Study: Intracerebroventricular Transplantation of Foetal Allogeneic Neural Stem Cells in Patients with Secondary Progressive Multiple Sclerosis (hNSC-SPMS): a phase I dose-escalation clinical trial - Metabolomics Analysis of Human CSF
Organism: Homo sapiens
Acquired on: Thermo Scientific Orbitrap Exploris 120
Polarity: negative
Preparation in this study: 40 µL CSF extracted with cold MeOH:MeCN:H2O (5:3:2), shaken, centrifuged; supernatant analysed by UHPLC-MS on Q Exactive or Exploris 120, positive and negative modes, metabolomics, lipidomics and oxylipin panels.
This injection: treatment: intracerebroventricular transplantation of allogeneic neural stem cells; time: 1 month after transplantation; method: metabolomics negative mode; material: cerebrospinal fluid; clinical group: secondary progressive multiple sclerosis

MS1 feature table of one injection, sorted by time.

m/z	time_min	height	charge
837.3405	0.64	2.2e5	-
647.1276	0.64	2.1e5	-
839.0042	0.64	2.0e5	-
117.0194	0.64	1.9e5	-
695.9977	0.64	1.9e5	-
225.0616	0.64	1.6e5	-
147.9589	0.64	1.2e5	-
396.1148	0.64	1.2e5	-
260.0887	0.64	9.1e4	-
236.0676	0.64	9.0e4	-
229.0119	0.64	8.6e4	-
497.0928	0.64	8.8e5	1
171.0064	0.64	8.4e5	-
571.1116	0.64	6.2e5	1
645.1304	0.64	4.3e5	-
193.0352	0.64	4.0e5	-
195.8109	0.64	1.7e5	-
802.6701	0.64	1.2e5	-
171.0412	0.64	1.1e5	-
785.0025	0.64	1.1e5	-
326.0649	0.64	1.0e5	-
72.9931	0.64	9.3e4	-
254.0782	0.64	8.1e4	-
105.0194	0.65	9.9e5	-
179.0561	0.65	7.0e5	-
70.9461	0.65	4.6e5	-
142.9729	0.65	4.0e5	-
195.9760	0.65	3.6e5	-
72.9431	0.65	2.7e5	-
170.8296	0.65	2.7e5	-
694.6672	0.65	2.4e5	-
840.0034	0.65	1.9e5	-
89.9697	0.65	1.8e5	-
197.0222	0.65	1.7e5	-
172.8302	0.65	1.6e5	-
499.6566	0.65	1.6e5	-
197.9733	0.65	1.6e5	-
296.0380	0.65	1.3e5	-
123.9493	0.65	1.2e5	-
329.4828	0.65	1.2e5	-
125.9464	0.65	1.2e5	-
261.0286	0.65	1.1e5	-
367.2434	0.65	1.1e5	-
78.9591	0.65	8.2e4	-
640.9977	0.65	8.1e4	-
676.3338	0.65	7.4e4	-
873.3422	0.65	6.1e4	-
140.9759	0.65	5.5e5	-
193.9790	0.65	3.0e5	-
170.8334	0.65	2.8e5	-
87.9726	0.65	2.7e5	-
259.0129	0.65	2.4e5	-
148.8639	0.65	1.2e6	-
204.8253	0.65	8.7e5	-
154.9337	0.65	7.4e5	-
248.9657	0.65	2.0e5	-
160.8421	0.65	1.5e5	-
182.9472	0.66	8.1e5	-
260.7869	0.66	5.3e5	-
115.0037	0.66	1.1e6	-
156.8778	0.66	5.7e5	-
284.7749	0.67	1.2e6	-
332.7508	0.67	9.4e5	-
499.6367	0.67	3.3e5	-
260.9791	0.67	5.9e5	-
124.9914	0.67	5.9e5	-
108.9020	0.67	4.3e5	-
236.8839	0.68	1.1e6	-
205.0176	0.68	7.7e5	-
350.9632	0.68	1.0e6	-
581.0430	0.68	8.3e5	-
432.9661	0.68	6.9e5	-
267.0726	0.68	6.0e5	-
128.0354	0.68	5.9e5	-
199.0224	0.68	4.2e5	-
619.0198	0.69	1.4e6	1
403.0834	0.69	1.0e6	-
325.1253	0.69	1.0e6	-
403.0001	0.69	1.0e6	-
797.0413	0.69	9.6e5	-
485.0032	0.69	9.0e5	-
391.0711	0.69	8.6e5	-
701.0230	0.69	8.4e5	-
309.0681	0.69	8.2e5	-
358.9952	0.69	8.2e5	-
567.0064	0.69	7.8e5	-
555.0773	0.69	7.1e5	-
159.0299	0.69	6.8e5	-
213.0493	0.69	6.5e5	-
320.9712	0.69	6.0e5	-
440.9982	0.69	5.8e5	-
200.0540	0.69	5.8e5	-
879.0443	0.69	5.6e5	-
605.0044	0.69	5.3e5	-
523.0012	0.69	5.1e5	-
118.0510	0.69	4.9e5	-
317.0232	0.69	4.1e5	-
125.0244	0.69	3.8e5	-
513.0554	0.69	3.8e5	-
187.0379	0.69	3.8e5	-
170.0435	0.69	3.7e5	-
637.0807	0.69	3.6e5	-
484.9774	0.69	3.4e5	-
298.1143	0.69	2.8e5	-
133.0506	0.69	2.6e5	-
541.0615	0.69	1.9e5	-
194.9886	0.69	1.8e5	-
177.0404	0.69	1.3e6	-
130.0620	0.69	7.5e5	-
821.0028	0.69	7.2e5	-
343.0621	0.69	6.2e5	-
83.0251	0.69	5.5e5	-
235.0200	0.69	5.4e5	-
98.0248	0.69	4.1e5	-
649.0301	0.69	3.3e5	-
495.0561	0.69	3.2e5	-
731.0129	0.69	2.7e5	-
183.0275	0.69	2.6e5	-
154.0622	0.69	7.7e5	-
121.0507	0.69	7.4e5	-
903.0062	0.69	4.2e5	-
74.0248	0.69	2.7e5	-
413.0530	0.69	2.5e5	-
740.0031	0.69	2.5e5	-
806.9869	0.69	2.0e5	-
297.1191	0.70	9.0e5	-
249.0468	0.70	3.4e5	-
590.9419	0.70	1.8e5	-
754.9734	0.70	1.8e5	-
521.1373	0.70	1.6e5	-
112.9857	0.70	9.5e5	-
191.0198	0.71	1.2e6	-
165.0769	0.71	1.2e6	-
197.0431	0.71	1.0e6	-
353.0725	0.71	9.7e5	-
294.0936	0.71	9.4e5	-
362.0809	0.71	9.0e5	-
280.0778	0.71	8.6e5	-
219.0146	0.71	8.6e5	-
241.0121	0.71	8.4e5	-
83.0139	0.71	8.3e5	-
194.9911	0.71	6.6e5	-
296.1351	0.71	6.5e5	-
444.0840	0.71	6.0e5	-
157.0871	0.71	5.2e5	-
245.0779	0.71	4.9e5	-
73.0295	0.71	4.8e5	-
184.0591	0.71	4.2e5	-
147.0299	0.71	3.0e5	-
480.9911	0.71	1.9e5	-
590.9891	0.71	1.6e5	-
560.9779	0.71	1.4e6	-
478.9748	0.71	1.3e6	-
642.9811	0.71	6.5e5	1
567.0270	0.71	5.1e5	-
553.0118	0.71	2.4e5	-
398.9877	0.71	2.4e5	-
754.9943	0.71	2.4e5	-
404.9713	0.71	2.2e5	-
316.9844	0.71	2.1e5	-
93.0207	0.71	1.9e5	-
462.1164	0.71	1.7e5	-
100.9337	0.71	1.7e5	-
635.0143	0.71	1.2e5	-
156.9650	0.71	1.1e5	-
696.9890	0.72	1.4e6	1
738.9997	0.72	1.2e6	-
118.9695	0.72	1.2e6	-
164.0717	0.72	8.9e5	-
495.0061	0.72	8.8e5	-
844.9639	0.72	8.8e5	-
778.9922	0.72	7.6e5	-
600.9711	0.72	6.6e5	-
467.0111	0.72	5.3e5	-
682.9742	0.72	4.7e5	-
524.9958	0.72	4.3e5	-
724.9843	0.72	4.1e5	-
577.0097	0.72	3.8e5	-
672.9705	0.72	3.8e5	-
120.0316	0.72	3.2e5	-
860.9953	0.72	3.1e5	-
221.0019	0.72	3.0e5	-
572.9754	0.72	2.9e5	-
386.9429	0.72	2.8e5	-
546.4744	0.72	2.7e5	-
490.9726	0.72	2.7e5	-
672.9915	0.72	2.5e5	-
525.0167	0.72	2.5e5	-
673.0280	0.72	2.4e5	-
755.9527	0.72	2.3e5	-
702.9711	0.72	2.0e5	-
549.0141	0.72	1.9e5	-
546.9624	0.72	1.9e5	-
304.9399	0.72	1.8e5	-
654.9787	0.72	1.7e5	-
544.9826	0.72	1.6e5	-
616.4968	0.72	1.4e5	-
586.9743	0.72	1.3e6	1
75.0088	0.72	1.1e6	-
248.9968	0.72	1.0e6	-
